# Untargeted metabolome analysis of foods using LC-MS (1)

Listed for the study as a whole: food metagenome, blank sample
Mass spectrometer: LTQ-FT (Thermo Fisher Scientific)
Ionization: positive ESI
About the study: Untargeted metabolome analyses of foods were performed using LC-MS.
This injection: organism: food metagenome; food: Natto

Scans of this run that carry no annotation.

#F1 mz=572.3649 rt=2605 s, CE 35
{213.0903, 53}
{229.0963, 154}
{230.1193, 77}
{243.1067, 80}
{244.0912, 59}
{261.1492, 100}
{262.0831, 43}
{312.1828, 89}
{313.2266, 112}
{343.1692, 44}
{360.2299, 219}
{361.1811, 303}
{362.2823, 47}
{413.3435, 57}
{414.2444, 83}
{441.2646, 307}
{442.2023, 999}
{443.2228, 176}
{456.3160, 42}
{527.2716, 69}
{555.2842, 486}
{556.4216, 115}

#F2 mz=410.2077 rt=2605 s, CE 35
{261.1614, 80}
{267.0673, 40}
{276.9146, 43}
{278.1488, 142}
{295.0372, 999}
{391.9211, 35}

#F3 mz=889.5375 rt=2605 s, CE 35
{435.3554, 55}
{532.3174, 56}
{550.1502, 194}
{628.2424, 56}
{645.3676, 59}
{663.3828, 232}
{676.3284, 100}
{677.4235, 122}
{725.4579, 61}
{740.1337, 166}
{758.3434, 244}
{778.5779, 59}
{795.3105, 76}
{796.4288, 134}
{797.6983, 57}
{813.3621, 64}
{814.5822, 77}
{824.9517, 61}
{851.4576, 999}
{852.5364, 461}
{853.5321, 88}
{871.4214, 375}

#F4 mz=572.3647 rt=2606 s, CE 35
{213.0550, 74}
{214.0796, 39}
{229.0326, 138}
{230.0906, 73}
{243.1095, 97}
{244.2007, 47}
{261.1374, 87}
{262.2377, 62}
{312.1826, 85}
{313.1882, 119}
{360.1780, 199}
{361.2190, 283}
{362.2373, 45}
{414.2238, 90}
{441.2449, 283}
{442.2477, 999}
{443.2371, 147}
{456.2363, 48}
{527.3845, 66}
{537.2558, 39}
{555.2615, 485}
{556.2957, 71}

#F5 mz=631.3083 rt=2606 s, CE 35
{227.0093, 39}
{427.1387, 52}
{428.2604, 54}
{431.2507, 653}
{432.2654, 999}
{558.3698, 38}
{614.2708, 64}

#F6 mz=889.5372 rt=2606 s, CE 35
{373.0131, 105}
{461.4037, 76}
{550.4082, 64}
{566.4388, 121}
{573.6995, 80}
{593.8526, 93}
{610.4073, 93}
{625.8688, 106}
{659.4005, 65}
{663.3929, 201}
{704.5511, 109}
{710.4412, 89}
{740.5777, 85}
{758.4638, 223}
{775.5366, 106}
{794.3860, 243}
{799.0988, 75}
{851.4623, 999}
{852.6276, 231}
{853.3880, 65}
{871.4362, 282}
{874.7309, 78}

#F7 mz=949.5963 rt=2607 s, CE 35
{572.3820, 471}
{573.3411, 768}
{762.4299, 197}
{780.4207, 154}
{800.8137, 182}
{803.2075, 145}
{817.9467, 502}
{833.6205, 241}
{834.4493, 190}
{835.5307, 157}
{842.6822, 135}
{851.3266, 287}
{874.5323, 142}
{882.2216, 163}
{883.8251, 182}
{906.3687, 156}
{913.4938, 143}
{925.9844, 165}
{930.4498, 486}
{931.4772, 999}
{932.3646, 505}
{933.3948, 147}

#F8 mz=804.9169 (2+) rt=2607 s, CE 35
{473.4465, 176}
{488.3954, 278}
{559.7653, 134}
{564.2735, 141}
{571.2358, 141}
{587.4739, 174}
{588.3169, 355}
{640.0588, 253}
{647.5894, 199}
{659.2288, 314}
{660.0500, 249}
{669.4074, 250}
{670.4424, 244}
{686.6252, 314}
{687.4974, 999}
{688.3961, 174}
{704.1934, 149}
{705.4763, 286}
{749.9868, 213}
{768.7623, 148}
{786.4567, 410}
{787.2709, 185}

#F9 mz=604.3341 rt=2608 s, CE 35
{213.0908, 53}
{230.0589, 98}
{263.1003, 999}
{320.2191, 75}
{342.2073, 92}
{343.3683, 44}
{344.3364, 55}
{373.2877, 33}
{374.2058, 119}
{377.3832, 79}
{392.3454, 371}
{444.3182, 31}
{472.1890, 127}
{488.2294, 34}
{528.2418, 54}
{542.4677, 103}
{581.6059, 30}
{585.4393, 149}
{586.4406, 140}
{594.6546, 32}

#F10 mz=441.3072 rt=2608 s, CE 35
{211.2154, 125}
{212.9752, 209}
{229.1772, 365}
{231.2722, 57}
{245.2931, 68}
{267.0092, 122}
{308.1963, 57}
{310.1203, 54}
{312.2983, 155}
{324.1116, 138}
{325.9281, 50}
{328.1991, 269}
{330.3430, 65}
{342.1289, 999}
{351.9781, 75}
{391.4159, 68}
{394.7175, 99}
{396.3671, 139}
{413.2451, 547}
{423.2287, 276}
{424.2063, 56}
{434.8143, 140}

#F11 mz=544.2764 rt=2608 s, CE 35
{211.0755, 117}
{227.1758, 162}
{242.1898, 53}
{270.2245, 105}
{298.1868, 55}
{312.1858, 62}
{316.1862, 871}
{322.3176, 84}
{334.1706, 132}
{339.1413, 56}
{340.2652, 596}
{358.2411, 63}
{378.0394, 79}
{412.1426, 175}
{413.2636, 238}
{431.2860, 999}
{498.4592, 130}
{508.1921, 87}
{525.3078, 150}
{526.3696, 330}
{528.3651, 59}
{534.6511, 122}

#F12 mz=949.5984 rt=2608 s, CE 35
{619.2893, 370}
{648.2770, 284}
{666.1268, 397}
{681.5131, 345}
{690.5096, 395}
{702.6109, 663}
{703.9554, 264}
{705.3702, 440}
{743.5622, 363}
{768.6375, 297}
{774.3734, 265}
{787.3741, 415}
{818.1262, 283}
{830.1347, 302}
{840.1349, 280}
{842.3217, 300}
{866.9420, 379}
{882.6072, 411}
{905.3250, 793}
{917.1440, 425}
{927.4258, 262}
{931.2831, 999}

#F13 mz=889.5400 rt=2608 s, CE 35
{531.3034, 125}
{546.9695, 135}
{556.3673, 190}
{580.4838, 128}
{639.3960, 130}
{645.0854, 197}
{677.4608, 155}
{707.3758, 252}
{724.5037, 149}
{725.5037, 116}
{727.0154, 112}
{740.4783, 238}
{795.5926, 139}
{796.6329, 128}
{813.6876, 133}
{851.4356, 999}
{852.3108, 128}
{853.5764, 205}
{871.2325, 744}
{872.4288, 383}
{880.2048, 231}
{881.0574, 149}

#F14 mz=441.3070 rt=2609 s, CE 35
{183.1772, 58}
{210.9807, 136}
{213.0206, 74}
{229.1874, 999}
{245.1697, 81}
{281.0387, 60}
{282.0777, 107}
{310.0936, 324}
{324.2305, 44}
{326.1171, 261}
{328.3117, 194}
{337.8680, 34}
{378.0345, 49}
{395.2419, 64}
{412.0949, 40}
{413.2715, 76}
{423.3600, 159}
{429.7146, 37}

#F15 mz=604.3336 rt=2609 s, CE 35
{213.0698, 54}
{230.0225, 74}
{263.2069, 999}
{320.1519, 95}
{342.0925, 110}
{344.2352, 91}
{374.2295, 138}
{377.3418, 63}
{391.3998, 44}
{392.1821, 391}
{471.4528, 37}
{472.3095, 77}
{528.4631, 52}
{542.4855, 81}
{585.2319, 56}
{586.2347, 130}
{594.4286, 42}

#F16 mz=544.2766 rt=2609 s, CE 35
{205.1180, 60}
{211.0323, 118}
{227.1808, 147}
{270.1429, 75}
{280.1894, 63}
{298.1770, 68}
{316.2321, 907}
{322.3062, 77}
{334.1663, 111}
{340.3231, 618}
{358.2448, 70}
{378.1291, 164}
{412.1882, 193}
{413.2985, 189}
{431.2187, 999}
{498.4122, 139}
{500.1891, 65}
{508.4163, 66}
{518.7137, 102}
{525.3248, 190}
{526.2451, 273}
{534.6021, 293}

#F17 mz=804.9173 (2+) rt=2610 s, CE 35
{462.4549, 200}
{542.1963, 295}
{564.0090, 224}
{570.9487, 225}
{586.5190, 248}
{588.3731, 405}
{604.3703, 281}
{640.5474, 242}
{652.3633, 207}
{657.1710, 204}
{669.3983, 246}
{670.3468, 255}
{680.1264, 402}
{686.8359, 254}
{687.4679, 999}
{705.5072, 358}
{768.3816, 523}
{786.3900, 570}
{796.5605, 195}
{854.8082, 206}
{992.5440, 267}
{1016.6428, 322}

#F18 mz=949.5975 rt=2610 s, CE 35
{584.6043, 162}
{708.6031, 229}
{739.5444, 265}
{760.8687, 236}
{772.5532, 366}
{782.5784, 509}
{787.6998, 245}
{792.0702, 187}
{800.4714, 199}
{807.5779, 133}
{834.5016, 124}
{845.0273, 159}
{847.6181, 250}
{849.4993, 343}
{850.7536, 138}
{851.4866, 132}
{855.0992, 144}
{860.2823, 167}
{892.0679, 999}
{904.1495, 221}
{931.6558, 252}
{932.5401, 493}

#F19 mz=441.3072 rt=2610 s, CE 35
{182.9265, 43}
{196.9892, 73}
{213.1815, 52}
{227.2119, 45}
{229.2128, 999}
{232.2245, 48}
{245.2106, 114}
{269.8167, 53}
{276.0364, 42}
{310.2786, 446}
{324.3164, 50}
{326.0945, 364}
{328.3276, 103}
{342.2796, 284}
{379.3265, 38}
{413.3944, 77}
{422.4958, 49}
{423.2957, 47}
{424.2536, 39}
{425.7554, 85}
{432.0324, 98}
{432.6651, 38}

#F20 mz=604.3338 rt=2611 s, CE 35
{213.1478, 43}
{230.0619, 76}
{263.1575, 999}
{320.1766, 139}
{342.1396, 98}
{344.2319, 86}
{374.1687, 147}
{377.2034, 52}
{391.2427, 65}
{392.2566, 403}
{439.2905, 38}
{472.2104, 100}
{528.5656, 34}
{542.5586, 60}
{585.2208, 97}
{586.3994, 140}
{594.7578, 31}

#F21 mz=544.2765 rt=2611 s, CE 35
{211.0928, 122}
{227.1741, 109}
{270.2844, 114}
{280.1791, 55}
{298.1995, 73}
{316.1391, 858}
{322.3054, 77}
{334.2469, 87}
{340.2104, 590}
{358.1973, 75}
{378.1244, 47}
{412.2224, 161}
{413.1827, 199}
{431.2119, 999}
{498.4072, 127}
{500.1443, 52}
{508.2101, 53}
{518.7260, 113}
{525.2607, 91}
{526.2819, 272}
{528.3439, 66}
{534.7243, 313}

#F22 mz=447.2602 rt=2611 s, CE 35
{217.1937, 134}
{219.1734, 241}
{228.0424, 220}
{244.9377, 282}
{259.0021, 118}
{263.2480, 201}
{279.1787, 137}
{300.2006, 258}
{314.1553, 184}
{315.1583, 398}
{316.1385, 441}
{332.2296, 362}
{334.2535, 168}
{360.3091, 117}
{366.9089, 111}
{376.3979, 147}
{400.2737, 125}
{423.9959, 133}
{426.8796, 112}
{428.3292, 999}
{429.4122, 236}
{438.2063, 318}

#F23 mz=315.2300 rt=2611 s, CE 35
{156.0588, 999}
{269.1653, 55}
{297.2073, 39}

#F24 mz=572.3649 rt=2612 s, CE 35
{197.1006, 34}
{213.0425, 80}
{229.0111, 199}
{243.1660, 117}
{261.0572, 108}
{267.0923, 48}
{312.1426, 188}
{342.1376, 76}
{360.2021, 380}
{413.2766, 135}
{423.2302, 36}
{440.3310, 54}
{441.2266, 999}
{455.2623, 53}
{526.3302, 77}
{554.2050, 390}

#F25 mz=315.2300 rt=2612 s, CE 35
{156.0667, 999}
{269.2004, 41}
{297.1082, 56}

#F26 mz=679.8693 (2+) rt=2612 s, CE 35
{367.2621, 55}
{395.1456, 231}
{463.2278, 35}
{480.3088, 164}
{508.3187, 129}
{560.3104, 83}
{661.3682, 122}
{662.4502, 33}
{851.4553, 999}
{852.5739, 84}
{962.5129, 32}
{1132.5439, 32}

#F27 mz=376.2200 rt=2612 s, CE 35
{166.0069, 73}
{183.0834, 139}
{211.0098, 602}
{217.0997, 31}
{245.1111, 97}
{263.1531, 999}
{358.1503, 67}

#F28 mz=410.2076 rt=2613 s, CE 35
{233.1422, 34}
{261.1888, 185}
{267.1595, 33}
{279.0521, 33}
{295.0990, 999}

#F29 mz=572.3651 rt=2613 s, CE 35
{201.0590, 31}
{213.0894, 102}
{229.0679, 216}
{243.0655, 102}
{261.1768, 105}
{267.0513, 41}
{312.1489, 137}
{342.1675, 78}
{360.1542, 382}
{413.2200, 117}
{423.1578, 37}
{441.1743, 999}
{455.0939, 53}
{526.3792, 44}
{554.2178, 349}

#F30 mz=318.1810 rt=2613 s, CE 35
{301.1230, 999}

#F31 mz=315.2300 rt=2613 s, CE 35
{156.0589, 999}
{269.1834, 52}
{297.2699, 47}

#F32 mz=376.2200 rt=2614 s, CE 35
{166.0685, 87}
{183.1145, 172}
{211.0085, 575}
{217.0029, 40}
{245.0016, 147}
{263.1162, 999}
{358.2154, 50}

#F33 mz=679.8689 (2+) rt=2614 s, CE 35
{367.1715, 79}
{395.0995, 218}
{396.1748, 46}
{463.2612, 46}
{480.3138, 181}
{496.2516, 33}
{508.2310, 219}
{509.3080, 46}
{560.2349, 33}
{661.3674, 66}
{662.5179, 40}
{851.5096, 999}
{852.5113, 359}
{962.3959, 34}
{1132.5347, 39}

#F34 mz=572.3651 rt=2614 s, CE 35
{185.1272, 31}
{197.0929, 33}
{213.0645, 118}
{229.1124, 275}
{243.1164, 154}
{261.1464, 137}
{267.1503, 45}
{295.0640, 39}
{312.1501, 242}
{328.1239, 31}
{342.1396, 103}
{360.1906, 503}
{413.2848, 170}
{423.1047, 40}
{440.7535, 315}
{441.3770, 999}
{455.2551, 68}
{526.3463, 100}
{536.3135, 38}
{553.5650, 52}
{554.3224, 429}

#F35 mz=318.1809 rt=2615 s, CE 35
{301.1445, 999}

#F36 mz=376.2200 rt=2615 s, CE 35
{166.1167, 77}
{183.0179, 160}
{211.1043, 589}
{217.1278, 32}
{245.0975, 189}
{263.1320, 999}
{358.1413, 64}

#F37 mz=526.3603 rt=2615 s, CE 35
{215.1020, 999}
{263.0002, 40}
{312.2173, 63}
{328.1802, 521}
{329.1262, 36}
{360.3037, 52}
{409.4106, 68}
{426.3038, 61}
{508.3294, 127}
{516.5761, 46}

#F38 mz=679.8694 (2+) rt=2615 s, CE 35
{255.0996, 36}
{367.2415, 75}
{395.1189, 244}
{463.0377, 43}
{480.2947, 165}
{508.2184, 175}
{548.1393, 38}
{560.2752, 35}
{661.3536, 66}
{851.4896, 999}
{852.6353, 115}

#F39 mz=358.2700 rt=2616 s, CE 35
{199.1405, 133}
{223.2057, 51}
{227.0374, 999}
{340.2147, 67}

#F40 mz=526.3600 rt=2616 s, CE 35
{215.0943, 999}
{312.1395, 63}
{328.2057, 436}
{409.2386, 43}
{508.3287, 78}

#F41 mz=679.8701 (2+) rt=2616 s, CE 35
{255.1917, 43}
{367.2531, 55}
{395.1078, 187}
{463.2162, 31}
{480.4364, 135}
{508.2246, 137}
{548.3013, 44}
{560.3727, 32}
{661.3641, 61}
{851.4732, 999}
{852.5350, 99}
{962.5464, 36}
{1132.5796, 38}

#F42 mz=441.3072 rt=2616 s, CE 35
{186.0730, 36}
{197.1064, 48}
{229.2157, 999}
{230.1133, 122}
{246.2480, 49}
{249.1266, 196}
{268.0583, 57}
{277.1215, 904}
{310.1868, 244}
{311.0694, 52}
{326.0432, 256}
{327.3070, 77}
{328.2447, 116}
{342.2121, 89}
{343.2308, 42}
{349.6729, 46}
{354.4082, 40}
{360.1450, 74}
{374.7165, 40}
{384.3113, 38}
{393.8729, 53}
{424.2442, 232}

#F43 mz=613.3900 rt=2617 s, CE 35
{199.0971, 63}
{312.2191, 61}
{330.2042, 999}
{429.2749, 82}
{482.2242, 57}
{594.7244, 42}
{595.3981, 105}

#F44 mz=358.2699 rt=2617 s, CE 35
{199.1141, 126}
{222.9944, 34}
{227.0083, 999}
{340.1135, 33}

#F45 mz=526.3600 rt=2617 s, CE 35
{215.1870, 999}
{312.1812, 61}
{328.2242, 424}
{409.3481, 67}
{508.3139, 62}

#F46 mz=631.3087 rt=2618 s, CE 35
{227.0406, 41}
{427.2016, 39}
{431.2562, 999}
{613.3768, 64}

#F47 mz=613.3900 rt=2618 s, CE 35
{198.9894, 62}
{312.1578, 48}
{330.2144, 999}
{429.2544, 75}
{482.3863, 45}
{594.5858, 35}
{595.3737, 108}

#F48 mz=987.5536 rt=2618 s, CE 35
{591.3459, 51}
{608.3702, 171}
{686.3860, 37}
{700.5251, 34}
{775.4753, 999}
{799.4596, 114}
{868.4614, 106}
{898.4862, 207}
{969.5997, 60}

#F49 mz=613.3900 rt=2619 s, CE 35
{199.0266, 55}
{312.1914, 48}
{330.1692, 999}
{429.3571, 75}
{482.4434, 38}
{595.4100, 137}

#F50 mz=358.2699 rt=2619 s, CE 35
{199.1286, 115}
{223.1055, 48}
{227.0154, 999}
{340.2112, 41}

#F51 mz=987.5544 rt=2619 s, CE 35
{590.6578, 39}
{591.4514, 41}
{608.3882, 149}
{686.2603, 35}
{700.4662, 38}
{775.3936, 999}
{799.4379, 103}
{817.4064, 32}
{868.4856, 88}
{898.5221, 180}
{969.4066, 59}

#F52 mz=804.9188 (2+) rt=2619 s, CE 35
{473.3721, 54}
{546.3187, 34}
{559.0673, 31}
{564.3159, 142}
{590.7944, 45}
{615.3024, 66}
{640.3323, 179}
{640.9779, 75}
{647.3389, 64}
{682.9628, 96}
{683.6253, 38}
{687.5244, 54}
{696.8731, 301}
{697.4809, 158}
{698.6835, 31}
{745.3345, 36}
{1222.5396, 75}
{1223.6997, 46}
{1293.6167, 85}
{1392.7622, 999}
{1393.8529, 486}

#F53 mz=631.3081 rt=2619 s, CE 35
{227.0633, 31}
{427.2141, 41}
{431.2371, 999}
{565.0513, 32}
{612.3986, 31}
{613.4199, 62}

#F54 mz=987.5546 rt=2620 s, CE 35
{591.4135, 49}
{608.4191, 146}
{686.4221, 41}
{700.4310, 32}
{775.3862, 999}
{799.5552, 117}
{868.4896, 92}
{898.5540, 220}
{969.4587, 41}

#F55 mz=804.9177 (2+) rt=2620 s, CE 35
{473.2928, 42}
{564.3884, 154}
{605.1684, 31}
{615.5976, 39}
{638.3082, 32}
{640.4854, 177}
{647.5343, 86}
{677.2784, 34}
{682.8772, 82}
{683.5344, 46}
{687.7345, 46}
{697.0538, 611}
{698.4820, 37}
{786.5104, 35}
{1109.6202, 44}
{1222.7271, 93}
{1223.7460, 32}
{1279.6765, 31}
{1293.6547, 69}
{1294.7931, 46}
{1392.7297, 999}
{1393.7164, 597}

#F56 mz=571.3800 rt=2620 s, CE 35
{211.0969, 58}
{213.1467, 141}
{228.0640, 263}
{242.1506, 211}
{243.1453, 113}
{260.1804, 386}
{277.1392, 95}
{295.1652, 199}
{312.1573, 110}
{341.0905, 57}
{344.2646, 135}
{359.3289, 693}
{412.1099, 67}
{423.3381, 50}
{440.1792, 999}
{455.1176, 51}
{471.9804, 54}
{525.2717, 72}
{536.2104, 134}
{552.6237, 133}
{553.3370, 419}
{554.3928, 100}

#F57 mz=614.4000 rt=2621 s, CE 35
{199.0272, 49}
{312.1948, 34}
{330.2262, 999}
{331.1917, 137}
{429.2712, 70}
{482.2863, 40}
{595.3832, 105}
{596.3635, 40}

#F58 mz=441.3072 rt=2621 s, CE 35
{211.0599, 59}
{229.1103, 999}
{230.1799, 95}
{231.0515, 35}
{249.1924, 39}
{277.1611, 438}
{281.3177, 111}
{310.1685, 330}
{311.1306, 36}
{326.1201, 950}
{327.1246, 88}
{328.2297, 136}
{329.3303, 34}
{393.8064, 46}
{424.2620, 82}
{432.8144, 66}

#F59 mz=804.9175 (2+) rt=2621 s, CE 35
{473.3629, 34}
{564.2626, 96}
{640.4910, 160}
{647.5419, 47}
{683.0397, 61}
{687.6710, 42}
{688.5919, 35}
{697.0093, 377}
{745.4307, 39}
{1222.6675, 78}
{1223.6686, 51}
{1293.7845, 85}
{1294.6704, 38}
{1392.7728, 999}
{1393.8795, 452}

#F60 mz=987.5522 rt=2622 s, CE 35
{563.3663, 56}
{590.4073, 30}
{591.3805, 89}
{608.3970, 229}
{609.5406, 60}
{775.4087, 999}
{776.4758, 295}
{799.4318, 146}
{800.4189, 37}
{817.4207, 33}
{868.5079, 87}
{869.6119, 34}
{898.5117, 198}
{899.5894, 80}
{969.5229, 53}
{970.5647, 35}

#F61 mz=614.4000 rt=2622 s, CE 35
{199.0221, 51}
{312.2240, 35}
{330.2232, 999}
{331.2075, 144}
{429.2672, 75}
{482.2555, 45}
{595.3556, 101}
{596.3605, 39}

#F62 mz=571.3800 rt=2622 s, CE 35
{210.9512, 50}
{213.1130, 158}
{228.1537, 269}
{242.1330, 192}
{243.2102, 127}
{260.2518, 337}
{277.0604, 64}
{295.1912, 157}
{312.0975, 153}
{341.1467, 73}
{342.2517, 55}
{344.2560, 82}
{359.2797, 697}
{412.3174, 51}
{440.2244, 999}
{455.2905, 56}
{471.8782, 56}
{525.3956, 56}
{536.3690, 97}
{552.5568, 136}
{553.3661, 373}
{554.2327, 158}

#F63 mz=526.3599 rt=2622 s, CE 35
{215.1021, 999}
{216.0847, 139}
{281.1439, 41}
{312.0447, 51}
{328.2222, 467}
{329.2290, 116}
{362.1998, 72}
{409.2800, 95}
{410.3467, 48}
{508.3746, 75}
{509.3397, 70}
